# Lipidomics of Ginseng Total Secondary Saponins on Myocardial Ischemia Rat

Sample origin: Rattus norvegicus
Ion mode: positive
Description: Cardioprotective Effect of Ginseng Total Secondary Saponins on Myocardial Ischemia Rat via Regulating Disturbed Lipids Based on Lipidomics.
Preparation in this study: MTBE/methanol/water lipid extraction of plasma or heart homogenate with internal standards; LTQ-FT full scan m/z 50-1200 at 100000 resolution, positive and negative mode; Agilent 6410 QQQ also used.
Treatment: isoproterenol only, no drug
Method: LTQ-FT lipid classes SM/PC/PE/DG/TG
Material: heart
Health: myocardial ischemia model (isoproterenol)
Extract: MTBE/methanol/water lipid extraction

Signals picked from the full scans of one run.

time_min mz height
14.74 901.646 8.3e4
14.74 885.672 8.0e4
14.74 863.691 5.3e4
14.74 931.728 2.6e4
14.74 440.358 1.6e4
14.77 880.680 1.8e4
14.78 932.732 1.4e4
14.81 915.683 9.5e3
14.86 813.636 1.4e4
14.88 920.770 1.0e5
14.88 766.692 2.0e4
14.88 839.651 1.7e4
14.89 792.707 6.2e4
14.89 866.671 1.5e4
14.91 679.511 1.5e5
14.91 818.723 1.3e5
14.91 696.537 3.1e4
14.91 941.698 2.4e4
14.91 810.625 2.0e4
14.91 927.660 1.3e4
14.91 922.707 9.5e3
14.92 844.738 2.6e5
14.92 946.785 6.2e4
14.92 849.693 2.7e4
14.92 870.718 1.6e4
14.94 865.667 3.5e4
14.95 891.683 7.2e4
14.95 680.515 4.6e4
14.97 896.769 8.4e5
14.97 870.754 5.3e5
14.97 917.699 8.6e4
14.97 901.725 6.3e4
14.97 875.709 4.6e4
14.97 809.622 4.2e4
14.98 871.721 8.8e3
15.00 793.711 1.1e4
15.01 893.773 5.5e4
15.03 972.801 1.9e4
15.03 899.778 1.4e4
15.07 973.804 1.2e4
15.10 786.600 1.8e4
15.12 948.801 5.0e4
15.14 858.754 4.6e4
15.15 832.738 2.0e4
15.18 884.769 2.4e4
15.23 943.714 3.8e4
15.23 885.773 1.4e4
15.23 975.820 9.5e3
15.24 922.785 2.0e5
15.24 810.600 2.3e4
15.24 928.744 2.1e4
15.24 782.568 1.3e4
15.26 927.741 2.0e4
15.26 815.581 1.6e4
15.31 974.817 1.2e4
15.34 867.683 5.9e4
15.34 825.691 2.2e4
15.37 820.738 3.1e5
15.37 794.723 5.9e4
15.38 877.725 8.4e4
15.38 851.709 4.2e4
15.38 849.764 2.9e4
15.40 872.809 1.5e4
15.41 899.836 2.2e4
15.43 846.754 8.7e5
15.43 919.715 8.5e4
15.43 878.728 5.7e4
15.43 904.743 5.6e4
15.43 436.385 3.6e4
15.43 852.713 2.2e4
15.44 872.769 2.1e6
15.44 898.784 2.0e6
15.44 679.511 2.0e5
15.44 792.595 1.6e5
15.44 893.698 1.2e5
15.44 809.622 7.2e4
15.44 449.392 5.6e4
15.44 696.537 4.7e4
15.44 905.681 3.1e4
15.49 903.740 7.1e4
15.50 920.718 5.8e4
15.58 950.817 5.8e4
15.65 834.754 5.0e4
15.67 887.788 4.2e4
15.67 881.699 1.5e4
15.70 860.769 9.5e4
15.70 808.739 1.6e4
15.70 812.654 1.5e4
15.70 912.801 9.8e3
15.72 924.801 1.6e5
15.72 886.785 6.7e4
15.72 946.734 2.0e4
15.72 929.756 1.8e4
15.72 898.747 1.1e4
15.73 956.750 1.3e4
15.76 935.820 5.0e4
15.76 701.493 3.7e4
15.76 945.729 2.8e4
15.84 815.580 2.0e4
15.87 853.725 5.2e4
15.89 869.698 7.3e4
15.93 848.769 1.3e6
15.93 822.754 2.7e5
15.93 796.738 5.7e4
15.96 848.735 3.5e4
15.98 877.794 9.1e4
15.98 874.830 3.4e4
15.98 424.384 2.6e4
15.99 895.714 1.0e5
15.99 874.856 2.0e4
16.02 874.785 2.5e6
16.02 900.800 1.9e6
16.02 437.392 6.1e4
16.02 450.400 4.0e4
16.04 679.511 2.0e5
16.04 792.596 1.6e5
16.04 879.741 9.2e4
16.04 905.756 7.7e4
16.05 921.730 9.0e4
16.10 896.718 4.8e4
16.13 926.816 9.0e4
16.13 953.835 2.7e4
16.22 810.754 2.3e4
16.22 914.817 2.2e4
16.22 867.740 1.3e4
16.23 862.785 1.0e5
16.23 836.769 4.3e4
16.23 909.732 1.3e4
16.25 883.714 2.1e4
16.25 931.772 1.1e4
16.26 888.800 9.6e4
16.26 905.757 2.0e4
16.28 947.745 1.4e4
16.28 884.806 1.2e4
16.37 812.655 1.5e4
16.39 701.493 7.3e4
16.39 696.537 3.1e4
16.39 910.821 1.4e4
16.56 824.769 3.7e5
16.56 871.715 7.0e4
16.56 826.777 5.5e4
16.56 850.750 4.0e4
16.60 876.800 2.0e6
16.60 850.785 1.4e6
16.60 902.816 1.3e6
16.60 825.773 1.9e5
16.60 897.730 1.2e5
16.60 928.832 8.5e4
16.60 855.740 5.7e4
16.60 809.622 3.7e4
16.60 425.393 3.3e4
16.62 814.577 7.1e4
16.63 907.772 4.7e4
16.65 438.400 3.6e4
16.66 881.756 8.6e4
16.66 898.733 6.4e4
16.66 877.767 3.1e4
16.68 923.746 6.5e4
16.72 924.749 3.1e4
16.75 954.848 1.8e4
16.78 905.678 1.3e4
16.80 860.806 2.4e4
16.85 861.809 1.6e4
16.85 895.714 1.0e4
16.86 901.804 1.5e4
16.89 890.816 8.4e4
16.89 864.801 6.2e4
16.89 838.785 2.5e4
16.89 885.730 1.3e4
16.89 911.746 1.2e4
16.89 886.822 1.0e4
16.91 874.785 3.4e4
16.91 872.770 1.2e4
16.91 895.771 9.8e3
16.92 696.537 2.6e4
16.92 900.801 2.5e4
16.92 916.832 2.5e4
16.92 912.838 1.3e4
16.92 927.660 1.1e4
16.92 590.237 9.5e3
16.94 896.771 9.5e3
16.95 848.770 2.2e4
17.00 895.715 8.3e3
17.03 898.785 1.1e4
17.11 812.654 1.0e4
17.19 905.680 1.5e4
17.22 858.759 1.8e4
17.22 816.583 1.1e4
17.24 878.816 6.6e5
17.24 883.772 4.8e4
17.24 809.622 2.9e4
17.25 904.832 4.9e5
17.25 852.801 2.6e5
17.25 930.848 8.4e4
17.25 899.746 7.1e4
17.25 925.762 6.5e4
17.25 857.832 4.6e4
17.25 909.788 3.7e4
17.25 873.730 2.3e4
17.25 956.864 2.2e4
17.25 857.756 1.7e4
17.27 439.408 2.0e4
17.28 874.732 2.2e4
17.30 879.762 8.3e3
17.50 862.821 2.2e4
17.50 836.806 1.6e4
17.50 888.837 9.4e3
17.55 851.789 1.3e4
17.55 898.785 9.5e3
17.56 701.493 9.0e4
17.56 892.832 2.5e4
17.56 918.848 2.1e4
17.56 902.817 1.7e4
17.56 900.801 1.6e4
17.56 866.817 1.4e4
17.56 403.232 1.3e4
17.56 872.769 1.2e4
17.77 429.240 1.1e4
17.91 932.863 4.3e4
17.91 958.879 2.8e4
17.91 927.777 1.9e4
17.91 984.895 1.5e4
17.93 901.761 9.6e3
17.96 985.899 1.1e4
17.98 906.848 1.2e5
17.98 880.832 6.9e4
17.98 815.581 2.5e4
17.98 934.869 9.9e3
17.99 911.803 1.2e4
17.99 902.765 9.4e3
18.02 882.839 1.3e4
18.04 717.466 2.5e4
18.04 681.517 9.6e3
18.04 810.625 8.4e3
18.33 830.551 8.3e3
18.62 590.237 1.0e4
18.62 718.470 8.4e3
18.68 1061.962 1.7e4
18.70 934.879 2.0e4
18.70 960.895 1.9e4
18.70 986.911 1.5e4
18.71 908.864 1.1e4
18.84 441.188 1.5e4
18.84 810.626 8.9e3
19.34 429.240 1.1e4
19.52 441.188 1.6e4
19.52 425.214 1.1e4
19.52 988.926 8.4e3
20.28 441.188 1.5e4
20.30 425.214 9.5e3
20.73 441.188 1.5e4
20.73 425.214 1.0e4
22.82 809.621 1.3e4
